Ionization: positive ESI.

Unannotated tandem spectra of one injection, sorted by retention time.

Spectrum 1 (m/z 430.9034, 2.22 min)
203.1855 <62>; 226.9521 <999>; 271.8606 <64>; 294.8777 <174>;
331.8588 <68>; 356.8785 <102>; 361.0136 <70>; 364.8724 <70>;
372.8219 <62>; 382.9630 <66>; 405.8434 <70>; 415.2520 <78>;
429.3269 <90>; 429.3781 <76>

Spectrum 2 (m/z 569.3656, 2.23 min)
198.9517 <329>; 200.9552 <316>; 216.9235 <412>; 226.9526 <890>;
260.9274 <335>; 278.8919 <425>; 288.9288 <290>; 362.9304 <561>;
368.8840 <258>; 371.2250 <999>; 430.8244 <329>; 460.6553 <303>;
486.8381 <264>; 558.8536 <284>

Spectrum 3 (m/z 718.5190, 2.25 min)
226.9577 <40>; 263.2373 <50>; 341.3074 <57>; 417.2370 <41>;
421.2762 <63>; 575.5002 <148>; 575.5161 <137>; 575.5416 <45>;
576.4930 <44>; 576.5149 <91>; 603.5341 <999>; 604.5394 <450>;
605.5428 <74>; 716.5218 <68>

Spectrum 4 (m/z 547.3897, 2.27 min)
198.9586 <65>; 200.9542 <47>; 211.0219 <99>; 226.9519 <105>;
242.9292 <42>; 276.2719 <94>; 288.9227 <68>; 305.1388 <999>;
306.1407 <191>; 323.1498 <214>; 338.8092 <45>; 485.8513 <92>;
489.7971 <51>; 489.8139 <56>

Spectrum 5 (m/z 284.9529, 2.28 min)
196.0850 <666>; 196.9219 <627>; 197.9285 <509>; 214.9310 <999>;
216.9213 <509>; 217.9415 <470>; 218.9597 <509>; 230.1903 <607>;
241.2189 <529>; 241.9541 <470>; 250.1806 <529>; 250.9657 <509>;
251.1767 <490>; 261.8930 <646>

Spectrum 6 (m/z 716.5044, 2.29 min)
239.2364 <50>; 263.2376 <45>; 282.2785 <24>; 306.2794 <74>;
313.2733 <39>; 337.2761 <38>; 575.5047 <999>; 575.5748 <30>;
575.5956 <23>; 576.5099 <464>; 577.5131 <79>; 603.5357 <166>;
604.5452 <59>

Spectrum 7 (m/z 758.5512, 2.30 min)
226.9503 <401>; 301.2146 <399>; 325.2104 <423>; 415.2237 <399>;
439.2222 <899>; 478.3297 <299>; 496.3341 <430>; 504.2470 <999>;
575.4983 <362>; 717.4592 <445>

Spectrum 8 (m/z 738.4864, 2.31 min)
226.9518 <216>; 263.2324 <139>; 415.2202 <231>; 433.2346 <132>;
439.2250 <270>; 575.5031 <999>; 576.5011 <461>; 576.5236 <157>;
597.4885 <841>; 598.4879 <336>; 599.5067 <303>; 695.4589 <183>;
695.4860 <97>; 696.4776 <85>

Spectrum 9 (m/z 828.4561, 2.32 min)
226.9512 <65>; 415.2161 <57>; 480.2505 <54>; 504.2518 <72>;
505.2523 <47>; 575.4937 <56>; 760.4879 <999>; 760.5330 <108>;
760.5868 <50>; 761.4977 <444>; 761.5877 <44>; 762.5035 <172>;
780.5476 <49>; 828.4617 <309>

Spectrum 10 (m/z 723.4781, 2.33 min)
198.9582 <189>; 226.9498 <999>; 296.8629 <140>; 415.2226 <182>;
430.9181 <140>; 437.1879 <148>; 459.8014 <182>; 498.8941 <178>;
523.1788 <155>; 603.5362 <178>; 605.5477 <363>; 626.5124 <159>;
672.8829 <159>; 703.0914 <151>

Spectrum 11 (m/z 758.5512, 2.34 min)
337.2795 <450>; 439.2155 <610>; 461.2067 <458>; 496.3498 <534>;
498.3816 <847>; 502.3303 <976>; 504.2484 <465>; 505.2404 <602>;
575.4949 <785>; 575.5121 <999>; 738.5098 <480>

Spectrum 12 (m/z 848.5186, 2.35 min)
226.9533 <162>; 575.4921 <254>; 575.5090 <310>; 575.5392 <127>;
597.4828 <573>; 598.4877 <166>; 721.4788 <488>; 722.4846 <217>;
760.4644 <73>; 760.4881 <107>; 761.4756 <103>; 780.5554 <999>;
781.5502 <513>; 796.5336 <79>

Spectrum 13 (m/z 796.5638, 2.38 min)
226.9479 <999>; 226.9628 <386>; 242.9263 <340>; 288.9233 <484>;
417.3137 <371>; 452.8559 <386>; 539.8795 <401>; 761.4838 <409>;
761.5178 <447>; 780.5636 <939>; 781.7723 <371>; 793.5899 <432>;
793.6119 <530>; 794.5524 <409>

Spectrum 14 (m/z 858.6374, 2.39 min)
226.9536 <322>; 226.9729 <163>; 242.9330 <145>; 260.1025 <105>;
360.9502 <99>; 597.4750 <113>; 780.5573 <109>; 786.5187 <163>;
787.5099 <145>; 804.5540 <115>; 840.6632 <999>; 841.6393 <351>;
841.6714 <258>; 842.6519 <161>

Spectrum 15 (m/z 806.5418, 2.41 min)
226.9527 <664>; 242.9287 <165>; 263.2421 <165>; 601.5131 <691>;
602.5348 <378>; 621.4853 <334>; 623.4954 <604>; 623.5128 <334>;
624.5148 <263>; 747.4793 <263>; 747.4994 <248>; 760.4786 <158>;
780.5596 <213>; 804.5513 <999>

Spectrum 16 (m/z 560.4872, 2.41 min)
222.9256 <304>; 226.9483 <999>; 242.9146 <282>; 242.9316 <383>;
288.9284 <608>; 336.7921 <289>; 354.8866 <318>; 366.8825 <333>;
373.9217 <318>; 410.8857 <383>; 465.9065 <304>; 500.8190 <297>;
502.9057 <304>; 515.3904 <333>

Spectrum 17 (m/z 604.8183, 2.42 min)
198.9592 <311>; 200.9483 <591>; 226.9500 <999>; 262.9174 <341>;
262.9320 <292>; 305.9276 <366>; 330.9103 <317>; 344.8725 <341>;
357.9034 <305>; 398.8824 <329>; 498.8906 <299>; 536.8417 <634>;
536.8619 <743>; 596.7777 <317>

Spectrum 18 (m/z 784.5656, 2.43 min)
226.9514 <63>; 502.3291 <40>; 504.3347 <30>; 520.3366 <47>;
601.5087 <23>; 601.5267 <47>; 781.5470 <23>; 782.5713 <999>

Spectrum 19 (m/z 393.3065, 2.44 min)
195.1228 <420>; 198.9601 <187>; 199.1164 <117>; 209.1326 <373>;
224.1549 <153>; 227.1422 <142>; 235.1513 <139>; 253.1579 <531>;
254.1612 <135>; 267.1741 <227>; 268.1838 <999>; 268.2069 <126>;
269.1903 <182>; 361.3137 <108>

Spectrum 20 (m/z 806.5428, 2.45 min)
226.9487 <691>; 265.2453 <169>; 599.5092 <144>; 599.5168 <146>;
601.5208 <519>; 601.5492 <317>; 602.5278 <382>; 621.4974 <188>;
623.5029 <999>; 624.4983 <403>; 747.5050 <285>; 748.4954 <230>;
804.5131 <161>; 804.5623 <367>

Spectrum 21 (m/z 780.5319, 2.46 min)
226.9494 <785>; 263.2357 <383>; 288.9193 <298>; 371.1728 <283>;
478.3396 <273>; 505.9200 <278>; 520.3401 <422>; 575.4968 <775>;
575.5018 <880>; 597.4861 <999>; 599.5012 <343>; 607.8505 <383>;
778.5804 <278>; 778.6123 <288>

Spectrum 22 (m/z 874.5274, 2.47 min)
226.9494 <999>; 227.9606 <171>; 288.9182 <146>; 601.5272 <340>;
602.5285 <273>; 623.5007 <477>; 624.5174 <280>; 624.5345 <151>;
747.4948 <402>; 748.5042 <149>; 804.5662 <271>; 806.5749 <741>;
807.5623 <280>; 808.7772 <144>

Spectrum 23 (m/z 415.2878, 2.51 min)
220.9360 <734>; 262.9196 <414>; 278.9379 <468>; 280.8920 <281>;
285.1490 <570>; 301.1391 <500>; 317.9489 <328>; 331.9240 <336>;
378.3254 <492>; 378.3517 <273>; 379.3200 <289>; 379.3337 <297>;
413.2708 <999>; 413.3855 <297>

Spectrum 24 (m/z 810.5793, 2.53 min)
198.9557 <296>; 226.9493 <999>; 242.9296 <324>; 288.9304 <224>;
362.9366 <200>; 398.9007 <184>; 433.2899 <216>; 625.5073 <164>;
724.7999 <200>; 737.6797 <176>; 747.7404 <220>; 807.5797 <392>;
808.5875 <324>; 808.6865 <184>

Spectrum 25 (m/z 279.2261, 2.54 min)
199.1105 <159>; 201.0458 <999>; 201.1157 <132>; 202.0509 <381>;
203.0830 <200>; 204.0133 <123>; 205.0160 <141>; 207.2666 <132>;
208.8785 <136>; 218.9619 <127>; 219.0542 <891>; 249.0898 <118>;
277.0899 <136>; 279.2294 <159>

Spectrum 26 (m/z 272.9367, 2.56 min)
203.0001 <201>; 206.0716 <185>; 211.9561 <252>; 213.1613 <218>;
217.0160 <269>; 219.0911 <285>; 221.1555 <201>; 222.0716 <311>;
232.9951 <201>; 252.1043 <185>; 253.2163 <185>; 255.2079 <235>;
271.1140 <277>; 271.2077 <999>

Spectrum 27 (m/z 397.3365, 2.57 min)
201.1690 <118>; 203.1437 <116>; 213.1638 <120>; 215.1808 <101>;
217.1597 <157>; 229.1598 <106>; 253.1929 <223>; 255.2101 <141>;
271.2045 <203>; 295.2424 <125>; 309.2590 <215>; 313.2551 <155>;
379.3365 <999>; 380.3394 <288>

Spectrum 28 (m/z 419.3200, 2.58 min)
200.9529 <451>; 216.9243 <922>; 226.9502 <307>; 243.1952 <327>;
249.8901 <346>; 254.9767 <672>; 266.8810 <327>; 283.2573 <327>;
285.2316 <317>; 305.9504 <480>; 322.9668 <999>; 323.9644 <500>;
384.2912 <355>; 417.3089 <557>

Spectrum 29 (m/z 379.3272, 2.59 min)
195.1196 <111>; 199.1465 <263>; 201.1627 <239>; 213.1605 <231>;
214.1628 <137>; 225.1653 <169>; 227.1784 <148>; 253.1953 <697>;
255.2049 <174>; 267.2100 <114>; 295.2411 <315>; 309.2603 <613>;
310.2624 <229>; 377.3171 <999>

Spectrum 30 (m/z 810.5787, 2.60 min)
226.9516 <207>; 251.1462 <46>; 294.9182 <45>; 419.2990 <53>;
419.3262 <999>; 419.3574 <63>; 437.3290 <93>; 549.3669 <38>;
561.1393 <49>; 581.9991 <38>; 706.6281 <36>; 784.7361 <39>;
807.6136 <56>; 808.5901 <38>

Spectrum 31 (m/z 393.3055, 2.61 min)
195.1227 <999>; 197.1316 <404>; 211.1484 <222>; 213.1656 <268>;
251.1797 <273>; 253.1920 <283>; 271.2079 <406>; 271.2207 <199>;
337.2887 <192>; 363.3030 <601>; 363.3278 <190>; 375.3102 <185>;
377.3198 <335>; 379.3344 <354>

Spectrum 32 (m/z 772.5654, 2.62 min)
200.9517 <307>; 226.9527 <999>; 227.9521 <244>; 242.9250 <386>;
272.9455 <221>; 297.9333 <273>; 351.2702 <221>; 398.8854 <261>;
408.8867 <227>; 446.1992 <250>; 467.0446 <227>; 567.8808 <227>;
706.7696 <250>; 728.7027 <267>

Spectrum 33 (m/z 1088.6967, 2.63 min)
226.9496 <23>; 328.3208 <23>; 648.6308 <20>; 666.6407 <999>;
666.7410 <32>; 667.6432 <528>; 667.7265 <21>; 668.6492 <85>;
668.7046 <20>; 926.6727 <191>; 927.6722 <92>; 928.6854 <21>

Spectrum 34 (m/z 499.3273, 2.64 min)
216.9256 <274>; 226.9529 <817>; 283.1747 <442>; 296.9233 <230>;
362.8630 <278>; 439.3235 <287>; 449.3038 <230>; 467.3115 <999>;
468.3146 <301>; 481.3068 <367>; 481.3329 <667>; 481.3563 <314>;
497.2659 <371>; 497.3028 <278>

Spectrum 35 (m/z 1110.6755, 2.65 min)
226.9377 <24>; 226.9510 <65>; 283.0193 <334>; 445.0730 <999>;
445.1088 <87>; 445.1428 <33>; 446.0741 <154>; 688.6149 <206>;
689.6315 <58>; 706.6376 <61>; 948.6403 <134>; 948.6793 <133>;
949.6491 <147>; 949.6796 <43>

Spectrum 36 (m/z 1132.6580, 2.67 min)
198.9595 <275>; 216.9255 <310>; 226.9490 <999>; 284.9589 <260>;
294.9378 <250>; 362.9247 <175>; 569.3766 <260>; 706.6313 <539>;
794.5869 <200>; 874.8714 <185>; 878.1617 <180>; 890.6170 <175>;
963.1191 <290>; 991.2217 <220>

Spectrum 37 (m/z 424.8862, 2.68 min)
195.1265 <291>; 220.9341 <999>; 226.9576 <147>; 234.9080 <107>;
238.9726 <92>; 239.1502 <864>; 247.9531 <109>; 251.8613 <95>;
288.9210 <778>; 288.9449 <170>; 289.9302 <98>; 313.2238 <95>;
331.9242 <294>; 383.9365 <153>

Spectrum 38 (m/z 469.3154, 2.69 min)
226.9525 <331>; 228.9309 <216>; 234.9127 <216>; 269.9965 <250>;
276.8658 <223>; 283.1751 <999>; 294.9106 <290>; 355.9023 <351>;
366.9309 <223>; 424.9715 <216>; 439.8614 <216>; 452.3734 <365>;
467.3047 <263>; 469.3099 <311>

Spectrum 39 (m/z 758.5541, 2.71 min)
198.9580 <164>; 200.9507 <297>; 226.9502 <999>; 226.9667 <192>;
242.9291 <238>; 267.9238 <189>; 362.9247 <157>; 417.2963 <122>;
529.3336 <122>; 601.9274 <133>; 620.7746 <147>; 635.8851 <122>;
659.9056 <129>; 660.8537 <129>

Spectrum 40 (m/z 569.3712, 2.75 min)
198.9562 <157>; 226.9495 <999>; 244.9037 <166>; 270.9488 <146>;
294.9353 <152>; 308.9355 <157>; 356.9074 <169>; 362.9315 <252>;
362.9373 <278>; 371.2317 <601>; 372.9165 <146>; 376.9227 <157>;
430.8437 <206>; 495.8315 <157>

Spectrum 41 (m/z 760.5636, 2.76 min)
198.9562 <99>; 226.9518 <877>; 228.9865 <78>; 242.9182 <140>;
258.1041 <128>; 284.9529 <227>; 288.9181 <126>; 362.9188 <103>;
644.8956 <105>; 694.9402 <78>; 703.8303 <111>; 723.7430 <86>;
758.5770 <999>; 758.6646 <144>

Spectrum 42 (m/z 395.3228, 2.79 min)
195.1240 <999>; 196.1315 <93>; 198.9550 <132>; 247.1198 <99>;
262.9252 <182>; 282.8967 <86>; 282.9642 <93>; 311.2384 <86>;
335.9230 <106>; 347.1995 <80>; 350.9432 <91>; 363.3003 <119>;
377.3304 <91>; 393.2524 <83>

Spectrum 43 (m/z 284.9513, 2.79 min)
202.9957 <509>; 213.1389 <490>; 213.9397 <563>; 214.9258 <999>;
222.1401 <454>; 223.1085 <454>; 224.0790 <454>; 226.8880 <418>;
228.9795 <454>; 237.1162 <454>; 251.0481 <563>; 254.1403 <581>;
266.8935 <436>; 276.9396 <490>

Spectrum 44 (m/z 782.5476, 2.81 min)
214.9348 <416>; 216.9231 <291>; 226.9424 <387>; 226.9542 <999>;
227.9529 <285>; 242.9227 <285>; 288.9182 <375>; 329.2447 <303>;
340.8876 <303>; 424.8976 <398>; 597.4988 <268>; 600.5104 <274>;
780.5367 <274>; 780.5571 <541>

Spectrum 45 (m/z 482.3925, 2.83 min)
200.9616 <107>; 226.9508 <145>; 239.1454 <126>; 262.9568 <77>;
270.9593 <114>; 283.1738 <999>; 297.1082 <93>; 300.9044 <126>;
307.9067 <77>; 308.8395 <77>; 346.9314 <77>; 453.8499 <77>;
455.8316 <77>; 467.3953 <84>

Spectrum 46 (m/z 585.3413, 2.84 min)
226.9511 <999>; 254.8943 <293>; 306.2771 <355>; 324.2842 <232>;
334.9361 <227>; 344.7394 <216>; 351.9030 <232>; 371.2292 <540>;
392.8767 <407>; 400.8766 <376>; 423.9524 <273>; 487.8853 <237>;
496.8017 <211>; 548.4691 <258>

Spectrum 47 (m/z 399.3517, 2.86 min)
194.9304 <303>; 203.1813 <363>; 215.1774 <761>; 227.1828 <291>;
233.1890 <297>; 255.2483 <303>; 262.9472 <600>; 287.2581 <315>;
297.2612 <779>; 305.9234 <291>; 329.2426 <327>; 381.3496 <999>;
381.3702 <529>; 382.3484 <410>

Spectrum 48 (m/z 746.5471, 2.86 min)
226.9525 <175>; 263.2381 <104>; 267.2652 <78>; 288.9198 <63>;
337.2757 <126>; 341.3062 <75>; 369.3381 <116>; 603.5316 <666>;
604.5389 <439>; 605.5525 <137>; 631.5645 <999>; 632.5688 <308>;
744.5541 <367>; 744.5975 <70>

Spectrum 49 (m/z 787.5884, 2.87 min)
218.9238 <151>; 226.9507 <999>; 443.9288 <122>; 479.2397 <119>;
504.2505 <160>; 524.3707 <264>; 536.8453 <135>; 685.8108 <157>;
691.7277 <132>; 784.5865 <669>; 785.5382 <135>; 785.5678 <443>;
785.5963 <327>; 786.0117 <160>

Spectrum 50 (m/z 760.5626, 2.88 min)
200.9512 <127>; 216.9244 <120>; 226.9529 <999>; 284.9512 <127>;
288.9252 <114>; 347.8615 <79>; 357.1449 <138>; 430.9167 <96>;
582.8669 <116>; 627.8369 <99>; 757.8088 <81>; 758.5260 <101>;
758.5731 <764>; 760.5728 <456>

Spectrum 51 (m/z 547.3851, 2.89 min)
211.0259 <131>; 226.9494 <124>; 305.1387 <999>; 306.1443 <220>;
323.1535 <371>; 324.1524 <45>; 336.8088 <70>; 343.1347 <50>;
404.9011 <45>; 408.8853 <43>; 452.8526 <55>; 471.7952 <51>;
516.3187 <50>; 518.8607 <45>

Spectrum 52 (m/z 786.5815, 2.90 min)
220.9330 <266>; 226.9502 <467>; 443.2404 <256>; 502.3335 <217>;
504.2447 <398>; 504.2711 <200>; 506.3529 <217>; 524.3677 <450>;
581.8661 <177>; 603.5525 <253>; 782.5634 <207>; 783.5721 <999>;
784.4274 <187>; 784.5846 <671>

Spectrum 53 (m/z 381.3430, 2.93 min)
195.1219 <661>; 195.1309 <280>; 199.1447 <174>; 208.8816 <261>;
246.9467 <247>; 248.9451 <182>; 264.0079 <164>; 286.9197 <174>;
286.9510 <182>; 312.9773 <153>; 331.9120 <160>; 333.0459 <261>;
379.3403 <487>; 381.3459 <999>

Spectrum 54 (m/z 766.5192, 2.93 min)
200.9540 <93>; 226.9557 <394>; 242.9272 <141>; 245.2259 <113>;
288.9256 <141>; 300.8998 <99>; 476.9033 <115>; 603.5342 <280>;
604.5403 <194>; 625.5133 <113>; 626.5065 <100>; 627.5326 <84>;
766.5217 <999>; 766.5300 <939>

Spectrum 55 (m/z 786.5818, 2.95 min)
226.9474 <476>; 226.9583 <309>; 502.3322 <492>; 506.3543 <603>;
524.3760 <999>; 784.5554 <445>; 784.5867 <449>

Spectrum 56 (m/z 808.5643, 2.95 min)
226.9521 <223>; 267.2637 <71>; 465.2426 <194>; 603.5402 <762>;
604.5392 <350>; 605.5345 <98>; 625.5174 <999>; 625.5450 <207>;
625.6163 <55>; 626.5164 <410>; 626.5717 <68>; 627.5255 <77>;
749.5106 <240>; 750.5197 <177>

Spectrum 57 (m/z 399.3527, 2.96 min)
197.1344 <103>; 199.1491 <184>; 211.1504 <116>; 213.1609 <120>;
217.1615 <109>; 241.1976 <107>; 339.3079 <457>; 340.3119 <83>;
365.3201 <308>; 379.3330 <182>; 380.3428 <198>; 380.3683 <83>;
381.3542 <999>; 382.3555 <229>

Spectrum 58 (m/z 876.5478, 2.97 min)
226.9515 <538>; 288.9203 <142>; 603.5472 <331>; 604.5402 <171>;
604.5516 <154>; 625.5116 <396>; 625.5353 <353>; 626.5250 <246>;
749.5098 <999>; 750.5084 <301>; 788.5239 <177>; 808.5866 <847>;
809.5881 <301>; 810.6018 <128>

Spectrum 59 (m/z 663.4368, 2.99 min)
226.9534 <495>; 330.9113 <166>; 383.1396 <239>; 439.2047 <999>;
439.2601 <188>; 440.2162 <182>; 470.9146 <172>; 495.2437 <249>;
495.2710 <903>; 496.2812 <214>; 607.3970 <358>; 607.4248 <166>;
608.3939 <198>; 663.4453 <792>

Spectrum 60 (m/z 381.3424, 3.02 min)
195.1199 <918>; 226.8919 <787>; 230.9799 <393>; 242.8645 <363>;
254.8827 <363>; 258.9311 <333>; 282.9816 <333>; 284.7535 <414>;
286.9246 <999>; 313.0694 <343>; 333.0520 <434>; 337.9657 <434>;
379.3358 <424>; 381.3420 <948>

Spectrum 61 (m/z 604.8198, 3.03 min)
194.9369 <460>; 226.9488 <877>; 262.9295 <530>; 267.9223 <469>;
288.9205 <877>; 305.9236 <417>; 324.9616 <539>; 342.9511 <400>;
356.9030 <391>; 371.8988 <408>; 398.8902 <400>; 467.8864 <452>;
536.8386 <999>; 537.8410 <582>

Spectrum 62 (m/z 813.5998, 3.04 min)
198.9548 <240>; 211.1567 <131>; 226.9529 <999>; 238.9489 <131>;
247.9470 <152>; 258.8944 <166>; 288.9328 <162>; 362.9155 <265>;
418.8867 <173>; 490.8664 <194>; 604.8279 <141>; 810.5712 <205>;
810.6003 <145>; 811.5917 <261>

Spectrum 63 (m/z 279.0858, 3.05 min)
196.9493 <152>; 201.0445 <558>; 201.0682 <144>; 202.9975 <144>;
205.1803 <102>; 206.1111 <91>; 208.9802 <77>; 218.0272 <182>;
219.0543 <999>; 219.1749 <88>; 220.0543 <152>; 235.1614 <83>;
236.0355 <130>; 263.0269 <80>

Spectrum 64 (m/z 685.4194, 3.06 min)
198.9538 <224>; 200.9581 <189>; 226.9516 <999>; 284.9637 <202>;
294.9289 <242>; 294.9346 <374>; 294.9388 <220>; 352.8973 <202>;
355.0720 <189>; 546.8197 <224>; 552.8329 <207>; 618.8365 <229>;
665.4617 <198>; 667.9797 <229>

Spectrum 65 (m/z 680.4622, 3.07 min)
194.9367 <199>; 220.9416 <199>; 226.9514 <360>; 439.2081 <343>;
440.2123 <225>; 495.2676 <979>; 495.2858 <214>; 496.2526 <283>;
496.2677 <243>; 551.3307 <298>; 552.3253 <179>; 663.4497 <999>;
664.4483 <303>; 664.4617 <234>

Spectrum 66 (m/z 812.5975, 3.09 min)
226.9524 <999>; 226.9924 <153>; 288.9246 <204>; 350.8853 <117>;
362.9244 <174>; 408.9245 <112>; 430.9085 <128>; 440.8907 <112>;
545.8697 <117>; 560.8582 <119>; 604.5190 <149>; 808.5804 <117>;
809.5881 <453>; 810.5932 <322>

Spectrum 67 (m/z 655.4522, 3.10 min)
198.9596 <331>; 216.9255 <513>; 226.9524 <999>; 226.9568 <823>;
288.9189 <439>; 311.2993 <338>; 316.8385 <378>; 337.0152 <385>;
362.9116 <324>; 377.9377 <290>; 466.8857 <351>; 472.8709 <304>;
516.9268 <317>; 581.2387 <412>

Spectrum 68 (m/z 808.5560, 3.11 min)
198.9546 <282>; 226.9571 <999>; 242.9266 <345>; 272.9349 <227>;
281.9010 <264>; 294.9581 <208>; 362.9281 <290>; 462.8631 <204>;
520.8189 <186>; 552.8543 <193>; 603.5414 <542>; 608.8827 <193>;
625.5165 <635>; 626.5222 <345>

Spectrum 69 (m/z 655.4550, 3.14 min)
205.0883 <259>; 226.9477 <999>; 226.9522 <984>; 286.9247 <309>;
288.9302 <259>; 372.8972 <208>; 441.8766 <198>; 450.9057 <228>;
452.8819 <309>; 489.8981 <243>; 490.9484 <193>; 564.8381 <284>;
586.8599 <238>; 637.3021 <193>

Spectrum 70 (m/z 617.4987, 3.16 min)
198.9555 <459>; 226.9561 <999>; 242.9337 <326>; 285.8498 <189>;
288.9171 <275>; 334.9529 <204>; 346.8857 <168>; 364.9132 <173>;
414.8764 <209>; 438.8901 <204>; 480.8347 <240>; 510.9111 <275>;
550.8793 <178>; 560.9677 <219>

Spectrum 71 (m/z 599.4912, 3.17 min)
194.9316 <266>; 198.9575 <146>; 200.9537 <149>; 226.9519 <999>;
234.8926 <136>; 288.9271 <159>; 299.2610 <133>; 394.0514 <125>;
415.2651 <232>; 462.8657 <117>; 484.8470 <143>; 493.8397 <125>;
528.8658 <115>; 556.8827 <138>

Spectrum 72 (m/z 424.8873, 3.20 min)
195.1194 <139>; 220.9332 <776>; 226.9530 <232>; 239.1476 <784>;
274.9028 <139>; 288.9206 <999>; 288.9333 <510>; 290.8693 <181>;
292.8333 <152>; 305.9730 <148>; 328.9277 <139>; 338.8613 <160>;
365.8672 <181>; 423.3130 <219>

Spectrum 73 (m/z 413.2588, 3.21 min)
194.9441 <93>; 270.8720 <85>; 277.9060 <127>; 278.8995 <93>;
301.1439 <150>; 305.9254 <153>; 317.9460 <93>; 322.8905 <88>;
356.9449 <85>; 379.3315 <191>; 384.9308 <129>; 397.3480 <999>;
397.3745 <173>; 398.3466 <215>

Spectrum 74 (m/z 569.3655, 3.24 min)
226.9518 <999>; 266.2842 <234>; 284.2961 <200>; 294.9431 <175>;
356.9137 <203>; 362.9360 <212>; 371.2266 <503>; 443.8712 <169>;
475.8474 <209>; 499.1703 <215>; 501.1805 <178>; 502.8180 <172>;
550.5612 <568>; 569.3586 <281>

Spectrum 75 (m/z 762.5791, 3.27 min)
198.9567 <110>; 226.9515 <999>; 288.9270 <205>; 302.9000 <115>;
467.0758 <108>; 492.3443 <154>; 510.3377 <123>; 599.5113 <212>;
599.5457 <108>; 637.7353 <125>; 640.7875 <136>; 645.5892 <175>;
719.2563 <108>; 719.8483 <110>

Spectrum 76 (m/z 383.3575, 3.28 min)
195.1216 <434>; 207.2048 <478>; 215.1764 <927>; 229.9070 <449>;
230.9749 <637>; 233.1118 <536>; 244.9899 <811>; 247.2405 <767>;
280.8791 <550>; 286.9268 <999>; 287.2744 <797>; 302.9920 <463>;
310.9035 <507>; 357.9057 <463>

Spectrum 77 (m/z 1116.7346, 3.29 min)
226.9537 <67>; 328.3241 <40>; 329.3212 <27>; 694.6752 <999>;
694.7214 <69>; 694.7570 <35>; 695.6769 <452>; 695.7219 <38>;
695.7443 <28>; 696.6817 <133>; 954.7048 <230>; 955.7094 <86>;
956.7123 <27>

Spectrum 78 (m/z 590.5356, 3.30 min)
198.9561 <241>; 226.9460 <999>; 304.9982 <251>; 306.8886 <319>;
345.8771 <194>; 358.9435 <251>; 383.9091 <267>; 386.8535 <204>;
387.8674 <194>; 388.9173 <188>; 398.8272 <220>; 449.0394 <178>;
467.0494 <272>; 476.8809 <220>

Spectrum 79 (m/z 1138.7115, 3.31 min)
226.9510 <238>; 283.0194 <334>; 284.0241 <49>; 445.0739 <999>;
445.1007 <145>; 445.1324 <53>; 446.0752 <124>; 716.6534 <90>;
976.6806 <187>; 977.6762 <101>; 977.7028 <97>; 977.7576 <43>;
978.6812 <40>; 978.7010 <52>

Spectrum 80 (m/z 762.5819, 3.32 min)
198.9588 <178>; 216.9212 <178>; 226.9515 <999>; 232.9184 <181>;
242.9215 <218>; 266.9323 <166>; 294.9452 <184>; 433.2681 <159>;
492.3434 <441>; 510.3839 <181>; 510.3888 <218>; 645.5752 <276>

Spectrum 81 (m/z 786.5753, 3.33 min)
200.9550 <73>; 226.9545 <178>; 227.9563 <53>; 253.2556 <52>;
455.2482 <84>; 492.3498 <79>; 579.5318 <262>; 580.5362 <109>;
601.5162 <177>; 602.5196 <78>; 783.5428 <52>; 783.5668 <85>;
784.5837 <999>; 784.6457 <75>

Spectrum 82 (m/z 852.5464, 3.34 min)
198.9596 <178>; 226.9508 <999>; 267.9185 <173>; 329.2440 <191>;
362.9243 <137>; 601.5214 <372>; 602.5271 <328>; 725.5080 <586>;
726.5034 <188>; 784.5419 <152>; 784.5956 <527>; 784.6203 <240>;
785.5789 <467>; 852.5347 <142>

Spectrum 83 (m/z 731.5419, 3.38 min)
198.9581 <92>; 220.9393 <102>; 226.9517 <421>; 228.9540 <120>;
242.9237 <158>; 294.9238 <175>; 412.2888 <160>; 433.3153 <277>;
451.3162 <120>; 552.8370 <85>; 713.5505 <999>; 713.5743 <438>;
714.5655 <489>; 729.5362 <222>

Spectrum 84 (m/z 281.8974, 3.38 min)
196.0023 <275>; 207.0748 <199>; 213.1858 <181>; 220.0550 <164>;
220.0687 <164>; 225.1389 <222>; 227.9590 <164>; 245.0018 <199>;
250.1765 <999>; 250.1820 <964>; 251.0990 <193>; 262.0936 <210>;
280.0988 <917>; 280.1566 <304>

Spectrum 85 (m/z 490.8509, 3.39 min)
200.0446 <169>; 216.9297 <212>; 220.9381 <173>; 226.9534 <324>;
288.9206 <999>; 295.1745 <164>; 319.1522 <160>; 325.8632 <134>;
343.1495 <156>; 352.8447 <290>; 380.8567 <277>; 396.8853 <134>;
414.9324 <151>; 422.8947 <303>

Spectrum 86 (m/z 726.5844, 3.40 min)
200.9485 <143>; 226.9498 <843>; 232.9116 <151>; 235.1520 <124>;
269.1916 <388>; 273.9442 <135>; 287.1978 <124>; 288.9265 <245>;
375.3056 <382>; 376.3075 <197>; 393.3113 <999>; 394.3170 <132>;
411.3266 <264>; 679.8397 <129>

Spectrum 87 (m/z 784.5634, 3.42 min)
226.9522 <647>; 269.9903 <103>; 289.9321 <103>; 374.8492 <96>;
460.8687 <115>; 564.9263 <88>; 579.5405 <212>; 580.5436 <170>;
601.5149 <377>; 602.5212 <176>; 625.8096 <94>; 725.5007 <134>;
782.5724 <999>; 784.5682 <538>

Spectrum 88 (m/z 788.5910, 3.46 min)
216.9220 <133>; 226.9529 <999>; 242.9243 <177>; 284.9566 <136>;
288.9201 <130>; 331.9243 <151>; 376.8835 <107>; 421.0034 <162>;
496.3445 <97>; 522.8317 <130>; 597.9225 <115>; 786.5707 <266>;
786.5981 <785>; 786.6406 <227>

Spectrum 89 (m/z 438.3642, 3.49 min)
198.9549 <195>; 220.9372 <314>; 226.9638 <207>; 239.1523 <999>;
264.9018 <187>; 300.8883 <187>; 305.1323 <159>; 324.8232 <175>;
325.9475 <231>; 360.3309 <151>; 377.9114 <199>; 381.2314 <187>;
381.9431 <251>; 435.7774 <147>

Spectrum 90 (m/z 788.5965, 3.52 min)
200.9539 <194>; 216.9243 <154>; 226.9509 <999>; 226.9670 <252>;
227.9613 <100>; 246.9443 <122>; 294.9378 <150>; 445.8967 <92>;
597.4351 <80>; 606.9691 <86>; 650.8373 <80>; 785.5786 <112>;
786.6006 <714>; 786.6598 <238>

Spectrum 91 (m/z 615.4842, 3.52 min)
198.9556 <479>; 198.9659 <265>; 200.9532 <232>; 220.9380 <277>;
226.9519 <999>; 264.8764 <170>; 284.9590 <170>; 288.9144 <317>;
288.9215 <365>; 330.8472 <177>; 410.8771 <177>; 483.8601 <210>;
500.8459 <177>; 572.9039 <195>
